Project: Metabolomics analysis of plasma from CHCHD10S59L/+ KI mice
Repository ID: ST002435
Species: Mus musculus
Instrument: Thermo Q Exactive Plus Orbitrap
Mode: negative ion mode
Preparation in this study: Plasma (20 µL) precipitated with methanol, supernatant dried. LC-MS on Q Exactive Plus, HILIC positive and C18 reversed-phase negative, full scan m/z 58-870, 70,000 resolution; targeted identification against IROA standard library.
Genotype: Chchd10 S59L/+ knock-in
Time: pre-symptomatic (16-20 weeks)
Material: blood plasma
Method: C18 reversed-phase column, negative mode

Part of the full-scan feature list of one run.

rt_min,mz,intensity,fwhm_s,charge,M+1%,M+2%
12.04,359.245,2.7e5,8,-,-,-
12.04,359.209,1.9e5,3,-,-,-
12.05,227.165,2.8e5,4,1,17,-
12.05,118.926,3.0e5,3,-,-,-
12.06,115.907,1.8e5,5,-,-,-
12.06,285.208,3.5e5,4,-,-,-
12.06,304.193,2.5e5,3,1,19,-
12.07,283.192,5.1e5,4,1,14,-
12.07,373.203,4.0e5,4,1,27,-
12.08,117.918,8.1e5,2,-,-,-
12.08,313.239,7.4e5,7,1,20,-
12.08,211.134,2.0e5,4,-,-,-
12.08,322.887,1.6e5,66,-,-,-
12.08,341.234,3.0e5,10,-,-,-
12.09,146.960,5.5e5,16,-,-,-
12.09,293.174,1.0e6,3,1,19,-
12.09,253.181,3.0e5,3,1,18,-
12.10,361.162,3.3e5,4,-,-,-
12.10,279.197,2.3e5,3,-,-,-
12.10,384.276,2.0e5,4,1,26,-
12.11,367.192,5.6e5,3,1,26,-
12.11,340.250,5.0e5,3,1,21,-
12.11,295.192,1.6e5,4,1,28,-
12.12,102.956,7.0e5,214,-,-,-
12.12,375.218,1.7e5,5,-,-,-
12.12,280.984,1.7e5,6,-,-,-
12.13,344.980,1.7e5,5,-,-,-
12.14,255.070,1.7e5,7,-,-,-
12.14,117.918,8.8e5,3,-,-,-
12.14,345.133,3.0e5,3,1,21,-
12.14,381.240,2.3e5,6,1,25,-
12.15,405.229,2.9e5,3,1,25,-
12.15,441.250,3.0e5,5,1,31,-
12.15,441.316,2.6e5,28,-,-,-
12.15,229.145,2.1e5,5,-,-,-
12.16,475.269,9.3e5,3,1,24,5
12.16,543.256,3.6e5,2,1,26,-
12.17,310.240,1.9e5,2,-,-,-
12.18,117.918,8.9e5,2,-,-,-
12.18,221.155,2.9e5,3,1,16,-
12.18,483.363,2.0e5,29,1,47,-
12.18,451.230,1.7e5,3,1,27,-
12.18,365.141,1.5e5,35,-,-,-
12.19,383.242,5.5e5,3,1,20,-
12.19,118.926,3.1e5,8,-,-,-
12.19,298.239,1.8e5,4,1,19,-
12.19,115.907,1.7e5,1,-,-,-
12.20,113.988,5.8e5,137,-,-,-
12.20,325.239,1.9e5,4,1,26,-
12.20,335.185,1.8e5,4,-,-,-
12.20,357.229,9.4e5,3,1,26,26
12.20,255.197,8.2e5,5,-,-,-
12.20,582.343,3.2e5,4,1,32,-
12.20,379.211,2.8e5,3,1,22,-
12.21,309.208,1.0e6,5,1,22,-
12.21,301.239,5.5e5,6,1,18,-
12.21,415.271,4.2e5,5,1,25,-
12.21,100.925,2.8e5,78,-,-,-
12.21,194.924,2.3e5,115,-,-,-
12.21,298.157,2.1e5,43,-,-,-
12.21,373.203,2.0e5,4,1,28,-
12.22,377.195,1.6e5,5,-,-,-
12.22,257.213,9.9e5,7,1,18,-
12.22,269.213,7.8e5,5,1,22,-
12.22,325.200,2.1e5,4,-,-,-
12.23,447.162,2.5e5,3,1,24,-
12.25,171.102,4.1e5,15,1,14,-
12.25,507.198,5.1e5,3,1,30,-
12.25,575.186,3.5e5,3,1,32,-
12.26,118.926,3.0e5,4,-,-,-
12.26,553.205,2.9e5,3,1,30,-
12.26,146.938,2.4e5,38,-,-,-
12.26,241.181,4.2e5,5,-,-,-
12.28,403.211,2.2e5,6,-,-,-
12.28,485.328,1.8e5,3,1,29,-
12.29,249.032,1.8e5,9,-,-,-
12.30,256.192,3.1e5,3,1,17,-
12.30,596.335,1.7e5,3,-,-,-
12.30,293.213,3.6e5,5,1,21,21
12.30,178.948,3.0e5,142,-,-,-
12.30,114.989,2.1e5,37,-,-,-
12.30,117.918,8.9e5,3,-,-,-
12.30,335.224,7.3e5,7,1,19,-
12.30,229.181,4.0e5,4,1,21,-
12.31,453.212,4.3e5,3,-,-,-
12.31,357.208,1.9e5,3,-,-,-
12.32,291.197,2.8e5,4,1,28,-
12.32,278.916,1.7e5,10,-,-,-
12.32,329.198,1.6e5,5,-,-,-
12.33,146.960,6.2e5,13,-,-,-
12.34,371.245,9.1e5,6,1,25,-
12.34,117.918,8.8e5,1,-,-,-
12.34,439.211,3.3e5,3,1,29,-
12.34,393.227,2.8e5,3,1,18,-
12.34,379.211,2.3e5,3,-,-,-
12.34,357.229,7.2e5,3,1,22,-
12.34,295.228,3.5e5,3,1,21,-
12.34,118.926,3.2e5,6,-,-,-
12.35,301.239,5.3e5,3,1,20,-
12.36,117.918,1.0e6,1,-,-,-
12.37,383.242,4.5e5,3,1,26,-
12.37,309.208,2.0e5,3,-,-,-
12.38,117.918,9.9e5,4,-,-,-
12.38,512.270,2.8e5,6,-,-,-
12.38,451.230,2.0e5,3,1,15,-
12.38,393.250,4.7e5,3,1,24,-
12.38,255.197,3.1e5,6,1,21,-
12.38,215.165,2.4e5,13,-,-,-
12.39,269.155,2.1e5,2,-,-,-
12.39,344.281,5.2e5,4,1,18,-
12.39,337.239,2.8e5,6,1,26,-
12.39,513.137,2.1e5,18,-,-,-
12.40,340.250,4.7e5,4,1,21,-
12.40,313.182,4.7e5,3,1,24,-
12.40,381.169,2.1e5,3,1,27,-
12.41,84.989,2.7e5,142,-,-,-
12.41,337.200,2.5e5,7,-,-,-
12.41,330.221,1.9e5,5,1,27,39
12.41,443.165,1.8e5,3,-,-,-
12.41,307.190,1.0e6,3,1,18,-
12.41,375.177,3.4e5,3,1,17,-
12.42,253.181,4.0e5,7,1,19,-
12.42,445.150,3.9e5,22,-,-,-
12.42,310.239,2.8e5,3,1,21,-
12.42,378.166,2.3e5,29,-,-,-
12.43,485.216,3.0e5,3,1,24,-
12.43,118.926,3.3e5,8,-,-,-
12.44,291.161,5.2e5,5,1,20,-
12.44,385.200,2.4e5,3,-,-,-
12.45,555.216,2.5e5,3,1,34,-
12.46,311.180,1.8e5,22,-,-,-
12.46,323.223,6.1e5,3,1,20,-
12.46,405.229,1.9e5,4,1,33,-
12.47,176.960,1.9e5,114,-,-,-
12.47,146.960,6.3e5,23,-,-,-
12.47,267.197,4.4e5,5,1,17,-
12.47,340.219,1.8e5,3,-,-,-
12.48,407.204,3.2e5,6,1,28,-
12.48,309.102,2.1e5,11,-,-,-
12.48,283.192,1.6e5,3,-,-,-
12.49,483.306,2.4e5,4,-,-,-
12.49,475.191,1.5e5,3,-,-,-
12.50,339.216,8.1e5,6,-,-,-
12.50,312.255,3.3e5,2,1,19,-
12.50,393.227,8.1e5,3,1,23,-
12.50,399.218,4.7e5,3,1,25,-
12.50,359.224,1.7e5,2,-,-,-
12.51,461.214,2.9e5,3,1,23,-
12.51,369.229,1.9e5,3,1,27,-
12.51,118.926,3.1e5,3,-,-,-
12.51,241.145,1.6e5,4,-,-,-
12.53,233.155,1.7e5,4,-,-,-
12.54,443.302,2.2e5,9,-,-,-
12.55,243.160,2.0e5,5,-,-,-
12.55,114.989,2.1e5,19,-,-,-
12.55,281.213,2.1e5,6,1,28,-
12.56,415.271,2.1e5,3,-,-,-
12.57,582.273,7.9e5,7,1,36,10
12.57,431.204,6.6e5,4,1,21,-
12.57,650.261,3.0e5,6,1,29,-
12.57,499.192,2.2e5,4,1,30,-
12.57,567.179,1.6e5,3,-,-,-
12.58,297.208,3.3e5,3,1,23,-
12.58,267.197,2.5e5,4,1,19,-
12.58,361.200,7.0e5,9,-,-,-
12.59,385.260,8.7e5,3,1,25,-
12.59,323.223,5.0e5,3,-,-,-
12.59,582.342,3.1e5,7,1,30,-
12.59,407.242,2.3e5,4,1,25,-
12.62,117.918,1.0e6,5,-,-,-
12.62,279.128,2.7e5,18,1,17,-
12.62,431.244,5.1e5,3,1,29,-
12.62,429.188,3.0e5,9,-,-,-
12.62,499.232,1.9e5,2,-,-,-
12.62,362.204,1.8e5,5,-,-,-
12.62,512.299,1.7e5,6,1,29,-
12.63,114.933,5.9e5,6,-,-,-
12.63,355.250,2.3e5,5,-,-,-
12.63,270.216,1.7e5,3,-,-,-
12.63,337.200,1.9e5,3,-,-,-
12.65,117.918,9.9e5,1,-,-,-
12.66,317.213,3.2e5,3,1,27,-
12.66,545.277,2.0e5,5,1,41,-
12.66,315.197,1.6e5,2,-,-,-
12.67,244.200,2.3e5,3,-,-,-
12.67,398.887,1.9e5,25,-,-,-
12.67,304.915,5.2e5,116,-,-,-
12.67,311.185,3.2e5,4,1,18,-
12.67,339.216,2.1e5,4,-,-,-
12.68,304.084,3.3e5,11,1,18,-
12.68,333.205,3.2e5,3,1,25,-
12.68,237.100,2.5e5,10,-,-,-
12.68,117.918,9.8e5,3,-,-,-
12.68,341.213,3.5e5,3,1,32,-
12.69,512.270,1.1e6,8,1,32,-
12.69,315.255,3.7e5,4,-,-,-
12.69,469.365,2.7e5,3,-,-,-
12.69,580.257,1.8e5,7,-,-,-
12.70,175.959,4.6e5,141,-,-,-
12.71,446.907,1.0e6,90,-,-,-
